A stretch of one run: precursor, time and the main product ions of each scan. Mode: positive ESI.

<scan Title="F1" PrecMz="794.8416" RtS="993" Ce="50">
<masses>84.0807 86.0964 110.0714 117.8939 129.1022 754.1954</masses>
<heights>1.00 0.91 0.96 0.62 0.69 0.70</heights>
</scan>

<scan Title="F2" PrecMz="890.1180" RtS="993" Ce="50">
<masses>467.1906 524.2444 546.2540 553.3093 654.3582 655.3622 656.3669 693.3873 749.4399 767.4471 768.4479 772.4226 813.4191 820.4850</masses>
<heights>0.32 0.36 0.39 0.41 0.84 0.37 0.29 0.43 0.46 1.00 0.39 0.29 0.30 0.44</heights>
</scan>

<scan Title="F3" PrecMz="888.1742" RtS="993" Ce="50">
<masses>107.5723 110.0712 120.0804 129.1025 228.4304 235.3156</masses>
<heights>0.22 1.00 0.39 0.23 0.24 0.19</heights>
</scan>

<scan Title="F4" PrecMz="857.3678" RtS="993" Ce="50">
<masses>726.4257 831.6969</masses>
<heights>0.88 1.00</heights>
</scan>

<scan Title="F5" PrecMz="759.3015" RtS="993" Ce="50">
<masses>768.4579 771.2668 2165.6772 2790.1125</masses>
<heights>0.98 1.00 0.97 0.96</heights>
</scan>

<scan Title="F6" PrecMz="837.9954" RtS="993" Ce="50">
<masses>110.0571 110.0714 129.1028 462.4799 695.2448</masses>
<heights>0.32 1.00 0.48 0.32 0.32</heights>
</scan>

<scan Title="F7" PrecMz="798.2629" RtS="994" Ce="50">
<masses>523.4507 529.2825 557.3950 615.3118 767.4419</masses>
<heights>0.64 0.63 0.68 0.63 1.00</heights>
</scan>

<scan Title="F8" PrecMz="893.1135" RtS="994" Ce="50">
<masses>417.2152 654.3635</masses>
<heights>0.95 1.00</heights>
</scan>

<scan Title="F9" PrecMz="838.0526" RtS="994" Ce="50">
<masses>97.9926 110.0714 137.0475 341.2100 426.2441 538.5396 551.0553</masses>
<heights>0.29 1.00 0.33 0.30 0.35 0.41 0.36</heights>
</scan>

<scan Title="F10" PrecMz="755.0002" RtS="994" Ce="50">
<masses>198.5174 228.4258</masses>
<heights>0.76 1.00</heights>
</scan>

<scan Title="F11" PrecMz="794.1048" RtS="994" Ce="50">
<masses>84.0808 110.0717 375.0474 434.2018 509.5486 780.3647</masses>
<heights>0.60 1.00 0.38 0.41 0.33 0.42</heights>
</scan>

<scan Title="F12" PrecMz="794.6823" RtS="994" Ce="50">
<masses>84.0806 86.0972 92.8573 110.0713 120.0810 134.9117 180.1942 228.9333 237.1519 562.9482 687.2077</masses>
<heights>0.71 0.73 0.66 1.00 0.69 0.63 0.73 0.74 0.76 0.72 0.79</heights>
</scan>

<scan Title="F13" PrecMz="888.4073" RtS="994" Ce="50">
<masses>434.2956 745.6660</masses>
<heights>0.94 1.00</heights>
</scan>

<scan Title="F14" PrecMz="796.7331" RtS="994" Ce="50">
<masses>441.1929 445.2092 467.1914 524.2498 527.7978 538.2261 553.3105 654.3610 655.3648 656.3696 749.4401 767.4459 768.4537 790.7789</masses>
<heights>0.33 0.34 0.55 0.47 0.37 0.42 0.75 1.00 0.36 0.44 0.60 0.90 0.42 0.41</heights>
</scan>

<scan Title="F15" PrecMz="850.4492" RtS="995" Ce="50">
<masses>473.5300</masses>
<heights>1.00</heights>
</scan>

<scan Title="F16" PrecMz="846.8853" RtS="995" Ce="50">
<masses>632.3523</masses>
<heights>1.00</heights>
</scan>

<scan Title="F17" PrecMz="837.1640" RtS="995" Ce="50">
<masses>110.0714 209.1795 223.2141 699.5631 741.0745</masses>
<heights>1.00 0.23 0.23 0.26 0.24</heights>
</scan>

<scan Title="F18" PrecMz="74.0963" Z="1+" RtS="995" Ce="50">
<masses>66.4409</masses>
<heights>1.00</heights>
</scan>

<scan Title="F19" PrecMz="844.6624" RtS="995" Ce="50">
<masses>587.3228 654.3607 656.3583 699.3995 767.4400 782.4202</masses>
<heights>0.62 0.70 0.78 0.67 1.00 0.77</heights>
</scan>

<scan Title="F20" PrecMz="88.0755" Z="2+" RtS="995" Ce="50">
<masses>43.0177 70.0650 73.4965 80.7579 88.0756 130.1355 168.9518</masses>
<heights>0.14 0.50 0.10 0.10 1.00 0.10 0.11</heights>
</scan>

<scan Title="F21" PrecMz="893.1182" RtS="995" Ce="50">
<masses>400.1531 553.3083 554.2769 654.3639 773.4327 861.4923 866.5165</masses>
<heights>0.65 0.75 0.69 1.00 0.98 0.64 0.75</heights>
</scan>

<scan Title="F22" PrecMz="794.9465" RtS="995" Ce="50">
<masses>84.0292 107.0424 110.0710 153.0783 176.0491 385.1953 544.8932 671.0974</masses>
<heights>0.84 0.83 1.00 0.81 0.77 0.76 0.81 0.89</heights>
</scan>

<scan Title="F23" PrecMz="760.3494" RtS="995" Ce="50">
<masses>463.6509 468.6571 474.5237 477.5875 482.9667 489.9378 511.2450 512.2485 612.8691 699.1596 745.3954</masses>
<heights>0.90 0.82 0.95 0.89 0.81 0.93 0.98 1.00 0.82 0.97 0.90</heights>
</scan>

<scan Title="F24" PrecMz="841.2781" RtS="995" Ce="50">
<masses>400.1628 467.1889 553.3109 621.3497 637.3235 654.3570 655.3611 693.3827 749.4421 767.4401 768.4464 772.4236 813.4224 820.4880</masses>
<heights>0.24 0.37 0.55 0.23 0.21 0.91 0.48 0.28 0.28 1.00 0.33 0.38 0.23 0.26</heights>
</scan>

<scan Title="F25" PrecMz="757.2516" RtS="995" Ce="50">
<masses>654.3581 656.3679 752.7927</masses>
<heights>1.00 0.46 0.46</heights>
</scan>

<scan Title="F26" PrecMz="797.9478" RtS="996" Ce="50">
<masses>553.3161 654.3566 767.4494</masses>
<heights>0.64 0.89 1.00</heights>
</scan>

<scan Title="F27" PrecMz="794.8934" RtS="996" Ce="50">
<masses>400.0077 423.0740 493.7274 493.8376 503.0725 504.7631 589.9292 594.1866 640.1873 643.9358 653.1331 671.6716 697.5122 776.5607</masses>
<heights>0.75 0.82 0.94 0.84 1.00 0.86 0.90 0.80 0.85 0.88 0.98 0.75 0.80 0.78</heights>
</scan>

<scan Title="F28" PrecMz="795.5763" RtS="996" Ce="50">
<masses>84.0809 110.0715 120.0815 129.1028</masses>
<heights>0.61 1.00 0.37 0.45</heights>
</scan>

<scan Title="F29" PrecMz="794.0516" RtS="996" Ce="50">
<masses>84.0803 110.0709 127.8094 196.3336 272.5426</masses>
<heights>1.00 0.99 0.69 0.75 0.65</heights>
</scan>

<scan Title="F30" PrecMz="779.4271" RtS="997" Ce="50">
<masses>463.1756 608.4354</masses>
<heights>0.89 1.00</heights>
</scan>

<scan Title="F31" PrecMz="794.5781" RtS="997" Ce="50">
<masses>84.0808 86.0973 102.1364 110.0717 419.4860</masses>
<heights>0.49 0.33 0.39 1.00 0.36</heights>
</scan>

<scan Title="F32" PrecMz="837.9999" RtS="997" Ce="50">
<masses>110.0717 120.0814 191.1678 228.9647 265.9940 271.0105 497.2190</masses>
<heights>1.00 0.49 0.32 0.35 0.33 0.35 0.38</heights>
</scan>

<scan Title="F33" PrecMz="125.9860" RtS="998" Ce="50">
<masses>41.3490 48.4055 84.5032 91.2284 108.0447</masses>
<heights>0.52 0.45 0.42 0.37 1.00</heights>
</scan>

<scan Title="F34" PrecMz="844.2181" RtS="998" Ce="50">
<masses>526.7855 528.2764 528.3902 539.2228 553.2968 654.3622 767.4484</masses>
<heights>0.52 0.46 0.50 0.50 0.75 0.89 1.00</heights>
</scan>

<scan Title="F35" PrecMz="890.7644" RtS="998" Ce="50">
<masses>467.1885 524.2472 546.2621 553.3113 636.8459 637.3309 654.3565 655.3613 693.3808 749.4430 767.4369 768.4482 772.4308 866.5064</masses>
<heights>0.27 0.22 0.23 0.43 0.23 0.30 1.00 0.22 0.22 0.29 0.89 0.32 0.35 0.38</heights>
</scan>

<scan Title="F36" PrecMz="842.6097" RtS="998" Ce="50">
<masses>441.1996 531.9349 569.0876 654.3629 749.4330 767.4436 769.4166</masses>
<heights>0.28 0.27 0.28 1.00 0.39 0.75 0.37</heights>
</scan>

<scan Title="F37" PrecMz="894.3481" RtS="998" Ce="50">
<masses>473.5526 767.4489</masses>
<heights>0.72 1.00</heights>
</scan>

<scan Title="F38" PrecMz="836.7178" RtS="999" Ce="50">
<masses>414.9814 424.9396 427.8522 440.8910 486.2960 535.3479 649.9879 652.2594 664.2324 684.1497 715.0361 747.3960 789.2799 828.4753</masses>
<heights>0.77 0.73 0.93 0.78 0.76 0.82 0.87 0.78 0.85 0.79 0.82 1.00 0.84 0.82</heights>
</scan>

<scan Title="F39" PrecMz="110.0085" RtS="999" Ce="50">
<masses>46.6288 66.8003 81.9355</masses>
<heights>1.00 0.98 0.93</heights>
</scan>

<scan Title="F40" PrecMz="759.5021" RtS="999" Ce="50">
<masses>538.2227</masses>
<heights>1.00</heights>
</scan>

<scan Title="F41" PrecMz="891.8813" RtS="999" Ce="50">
<masses>470.2822 524.2450 553.3050 654.3613 726.3777 737.8873 749.4344 758.4060 767.4484 772.4291 772.9301 791.4202 800.4219 866.5311</masses>
<heights>0.27 0.30 0.35 1.00 0.26 0.30 0.29 0.27 0.72 0.35 0.34 0.37 0.26 0.38</heights>
</scan>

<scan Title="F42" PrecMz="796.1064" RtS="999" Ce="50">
<masses>671.6318 738.3855</masses>
<heights>1.00 0.97</heights>
</scan>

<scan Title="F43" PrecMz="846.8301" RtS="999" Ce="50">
<masses>625.5580 644.7286</masses>
<heights>1.00 0.94</heights>
</scan>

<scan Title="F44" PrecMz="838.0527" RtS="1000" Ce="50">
<masses>110.0714 120.0806 129.1026 219.9762 415.3130</masses>
<heights>1.00 0.49 0.55 0.41 0.51</heights>
</scan>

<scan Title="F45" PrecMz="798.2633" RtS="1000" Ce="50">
<masses>637.3353 654.3634 732.9234 767.4497</masses>
<heights>0.73 0.92 0.49 1.00</heights>
</scan>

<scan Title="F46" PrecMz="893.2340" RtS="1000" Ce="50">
<masses>536.2778 553.3172 636.8472 654.3603 767.4377 768.4462 804.4367 831.4536</masses>
<heights>0.62 0.76 0.81 1.00 0.82 0.74 0.81 0.97</heights>
</scan>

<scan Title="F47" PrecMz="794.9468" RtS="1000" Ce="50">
<masses>84.0810 86.0963 110.0715 129.1020 309.3215 405.4141 591.8195</masses>
<heights>1.00 0.48 0.85 0.65 0.47 0.59 0.55</heights>
</scan>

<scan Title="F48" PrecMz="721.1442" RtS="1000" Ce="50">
<masses>406.0557 429.2635 457.4739 498.1494 505.6252 524.9097 542.6542 542.7617 543.5988 556.2518 556.5900 615.7720 650.5034 703.0366</masses>
<heights>0.82 0.83 0.82 0.96 0.94 0.94 1.00 0.86 0.89 0.94 0.95 0.82 0.90 0.91</heights>
</scan>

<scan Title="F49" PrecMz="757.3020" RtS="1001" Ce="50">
<masses>467.1909 529.8455 654.3580 655.3704 734.4253 754.6124</masses>
<heights>0.61 0.64 1.00 0.89 0.58 0.65</heights>
</scan>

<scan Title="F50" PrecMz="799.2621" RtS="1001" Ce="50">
<masses>524.2395 654.3647 767.4456 783.0580 793.3635</masses>
<heights>0.59 0.80 1.00 0.78 0.73</heights>
</scan>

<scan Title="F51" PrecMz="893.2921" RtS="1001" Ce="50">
<masses>504.2827 545.7848 649.3072 654.3600 767.4423 768.4469 813.4277 848.4483 875.4778</masses>
<heights>0.37 0.41 0.44 0.91 1.00 0.49 0.62 0.48 0.43</heights>
</scan>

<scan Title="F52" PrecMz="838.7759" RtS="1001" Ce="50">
<masses>515.0601</masses>
<heights>1.00</heights>
</scan>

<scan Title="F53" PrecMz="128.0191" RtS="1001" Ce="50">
<masses>45.0885 45.1531 69.4327 73.8174 82.0651 94.9996 121.8244</masses>
<heights>0.16 0.15 0.16 0.17 1.00 0.16 0.18</heights>
</scan>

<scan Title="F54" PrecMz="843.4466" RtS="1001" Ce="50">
<masses>654.3641</masses>
<heights>1.00</heights>
</scan>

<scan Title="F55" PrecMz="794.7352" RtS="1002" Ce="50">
<masses>86.0965 110.0718 118.3792 337.6827</masses>
<heights>0.69 1.00 0.65 0.54</heights>
</scan>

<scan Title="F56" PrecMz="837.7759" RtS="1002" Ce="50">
<masses>88.5903 101.1917 110.0711 120.0803 148.6336 254.0548</masses>
<heights>0.18 0.20 1.00 0.32 0.22 0.18</heights>
</scan>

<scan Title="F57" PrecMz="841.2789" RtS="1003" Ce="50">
<masses>467.1874 524.2475 553.3096 637.3208 654.3560 655.3608 693.3789 749.4432 767.4426 768.4466 772.4255 772.9238 813.4316 820.4832</masses>
<heights>0.28 0.25 0.47 0.28 0.96 0.27 0.25 0.26 1.00 0.44 0.27 0.26 0.26 0.39</heights>
</scan>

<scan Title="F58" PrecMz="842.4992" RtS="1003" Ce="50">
<masses>569.3132 654.3625 749.4306 767.4501 820.4791 840.0098</masses>
<heights>0.34 1.00 0.38 0.59 0.42 0.47</heights>
</scan>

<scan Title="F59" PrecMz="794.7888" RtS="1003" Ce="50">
<masses>84.0805 106.8732 110.0713 176.8563 333.9612 649.3898</masses>
<heights>0.41 0.36 1.00 0.48 0.42 0.37</heights>
</scan>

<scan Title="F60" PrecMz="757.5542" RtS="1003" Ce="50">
<masses>693.3860 721.3481</masses>
<heights>0.95 1.00</heights>
</scan>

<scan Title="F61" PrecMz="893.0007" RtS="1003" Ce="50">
<masses>554.2784 654.3613 655.3500 767.4401 870.9507</masses>
<heights>0.75 0.94 0.85 1.00 0.56</heights>
</scan>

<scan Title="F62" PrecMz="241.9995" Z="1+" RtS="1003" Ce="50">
<masses>61.8643 77.3635 92.9613 218.9837</masses>
<heights>0.75 0.75 0.82 1.00</heights>
</scan>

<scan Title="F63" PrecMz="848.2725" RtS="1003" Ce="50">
<masses>675.2816 719.3928</masses>
<heights>0.91 1.00</heights>
</scan>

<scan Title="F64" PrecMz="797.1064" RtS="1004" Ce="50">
<masses>467.1901 524.2394 553.3086 554.3110 637.3159 654.3549 655.3635 656.3660 693.4041 749.4373 767.4482 768.4513 772.4269 772.9282</masses>
<heights>0.55 0.28 0.55 0.29 0.27 1.00 0.32 0.27 0.28 0.35 0.94 0.35 0.36 0.33</heights>
</scan>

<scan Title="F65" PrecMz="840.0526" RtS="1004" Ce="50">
<masses>628.2829 755.8069 782.5631 830.6884</masses>
<heights>0.95 1.00 0.87 0.92</heights>
</scan>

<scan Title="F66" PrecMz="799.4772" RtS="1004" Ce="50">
<masses>654.3597 693.3840 768.4460</masses>
<heights>1.00 0.88 0.77</heights>
</scan>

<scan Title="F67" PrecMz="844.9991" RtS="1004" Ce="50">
<masses>407.5659 768.4474 770.0467</masses>
<heights>0.90 1.00 0.91</heights>
</scan>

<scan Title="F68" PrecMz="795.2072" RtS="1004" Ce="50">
<masses>84.0808 110.0715 111.9347 120.0808 738.9589</masses>
<heights>0.87 1.00 0.40 0.41 0.43</heights>
</scan>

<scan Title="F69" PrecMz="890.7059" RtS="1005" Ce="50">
<masses>466.2780 467.1901 524.2479 538.2282 553.3086 654.3591 655.3596 749.4415 767.4464 768.4483 772.4299 813.4166 820.4825 866.5021</masses>
<heights>0.26 0.34 0.34 0.27 0.60 0.89 0.33 0.35 1.00 0.40 0.49 0.28 0.38 0.49</heights>
</scan>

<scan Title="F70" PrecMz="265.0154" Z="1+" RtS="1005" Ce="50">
<masses>98.9775 116.9884 126.9729 134.9996 144.9830 154.9677 162.9935 172.9777 190.9884 200.9728 214.0047 218.9836 223.9894 241.9997</masses>
<heights>0.16 0.11 0.12 0.06 0.16 0.09 0.20 0.22 0.33 0.53 0.05 1.00 0.15 0.26</heights>
</scan>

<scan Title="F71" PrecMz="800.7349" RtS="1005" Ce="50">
<masses>436.9587 476.2569 763.0681</masses>
<heights>0.93 0.98 1.00</heights>
</scan>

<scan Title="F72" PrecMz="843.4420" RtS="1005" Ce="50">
<masses>553.3100 637.3177 654.3629 767.4542 768.4358 778.4031 838.7808 841.2314</masses>
<heights>0.51 0.50 1.00 0.65 0.94 0.51 0.63 0.74</heights>
</scan>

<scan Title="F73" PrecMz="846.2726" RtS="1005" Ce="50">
<masses>562.5946 664.3713 833.1678</masses>
<heights>0.65 1.00 0.65</heights>
</scan>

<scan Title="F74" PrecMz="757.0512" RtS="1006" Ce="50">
<masses>449.2490 538.2238 554.2953 571.0151 637.3366 654.3568</masses>
<heights>0.90 1.00 0.99 0.78 0.91 0.95</heights>
</scan>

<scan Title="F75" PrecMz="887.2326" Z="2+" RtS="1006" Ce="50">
<masses>228.4290 641.1987 671.3262 799.1425 826.3044</masses>
<heights>1.00 0.83 0.86 0.76 0.86</heights>
</scan>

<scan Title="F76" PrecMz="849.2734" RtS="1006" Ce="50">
<masses>412.0109 481.0781 694.3603 846.5496</masses>
<heights>0.73 0.67 0.72 1.00</heights>
</scan>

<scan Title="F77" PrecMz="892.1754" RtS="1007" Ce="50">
<masses>400.1621 405.2281 481.2180 524.2449 553.3110 637.3265 654.3620 668.8209 749.4393 767.4408 768.4441 808.4401 813.4338 820.4908</masses>
<heights>0.27 0.25 0.29 0.26 0.30 0.32 0.85 0.27 0.33 1.00 0.38 0.32 0.36 0.35</heights>
</scan>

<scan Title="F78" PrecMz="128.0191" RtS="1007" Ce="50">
<masses>42.3696 43.6222 56.4025 74.1001 81.8631 82.0655</masses>
<heights>0.24 0.23 0.21 0.21 0.26 1.00</heights>
</scan>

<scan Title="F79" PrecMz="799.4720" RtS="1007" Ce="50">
<masses>553.3124 606.3748 767.4483</masses>
<heights>0.71 0.67 1.00</heights>
</scan>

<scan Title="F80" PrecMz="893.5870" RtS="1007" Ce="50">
<masses>452.2683 654.3626 655.3685 690.5157 767.4398 772.4219 863.4968</masses>
<heights>0.40 1.00 0.48 0.43 0.72 0.51 0.44</heights>
</scan>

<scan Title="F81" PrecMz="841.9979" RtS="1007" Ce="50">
<masses>524.2467 553.3126 621.3439 624.3908 637.3276 654.3636 682.4155 726.3800 749.4330 767.4489 768.4422 783.4281 820.4907 839.7314</masses>
<heights>0.35 0.40 0.46 0.32 0.37 1.00 0.34 0.40 0.50 0.98 0.69 0.37 0.48 0.34</heights>
</scan>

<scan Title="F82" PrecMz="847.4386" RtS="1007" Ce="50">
<masses>618.3091 654.3391</masses>
<heights>1.00 0.94</heights>
</scan>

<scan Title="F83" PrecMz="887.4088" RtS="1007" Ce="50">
<masses>110.0711 120.0810 129.1027 228.4319</masses>
<heights>1.00 0.44 0.15 0.18</heights>
</scan>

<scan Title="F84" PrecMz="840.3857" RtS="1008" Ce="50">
<masses>561.7923 654.3545 655.3663</masses>
<heights>0.55 1.00 0.59</heights>
</scan>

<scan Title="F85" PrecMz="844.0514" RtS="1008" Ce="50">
<masses>522.2629 553.3051 594.3039 654.3542 686.0466 745.3988 767.4525 778.2498</masses>
<heights>0.44 0.50 0.49 0.98 0.47 0.47 1.00 0.47</heights>
</scan>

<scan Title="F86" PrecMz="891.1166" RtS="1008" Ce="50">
<masses>467.1850 524.2467 528.2502 546.2610 553.3088 654.3572 655.3640 693.3857 749.4393 767.4399 768.4472 772.9222 820.4714 866.5065</masses>
<heights>0.32 0.30 0.23 0.33 0.38 0.92 0.45 0.29 0.25 1.00 0.48 0.25 0.31 0.38</heights>
</scan>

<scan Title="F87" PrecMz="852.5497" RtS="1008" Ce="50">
<masses>553.3231 637.3527</masses>
<heights>0.80 1.00</heights>
</scan>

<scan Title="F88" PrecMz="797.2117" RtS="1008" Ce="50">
<masses>467.1897 538.2265 553.3151 637.3215 654.3593 655.3624 662.3515 749.4439 760.4244 767.4471 768.4452 772.4153 777.4381 795.4067</masses>
<heights>0.44 0.48 0.45 0.25 0.97 0.34 0.21 0.27 0.21 1.00 0.47 0.27 0.21 0.24</heights>
</scan>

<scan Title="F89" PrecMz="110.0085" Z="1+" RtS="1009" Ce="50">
<masses>68.9820 84.0405 100.0241</masses>
<heights>0.91 0.83 1.00</heights>
</scan>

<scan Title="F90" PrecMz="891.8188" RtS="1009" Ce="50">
<masses>575.3179 600.2939 654.3585 655.3716 656.3735 767.4485 820.4730 850.4274 866.4971</masses>
<heights>0.33 0.34 0.82 0.35 0.36 1.00 0.39 0.35 0.46</heights>
</scan>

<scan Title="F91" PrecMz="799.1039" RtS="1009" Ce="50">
<masses>632.0991 654.3669 772.9116</masses>
<heights>1.00 0.94 0.98</heights>
</scan>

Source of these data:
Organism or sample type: Homo sapiens (uninfected)
MS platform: Thermo Orbitrap Exploris 240
Run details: health: uninfected; dose: 41 µM; time: 8 h; material: red blood cells; chromatography: HILIC; Atlantis Premier BEH Z-HILIC (100 x 2.1mm, 1.7um)
Data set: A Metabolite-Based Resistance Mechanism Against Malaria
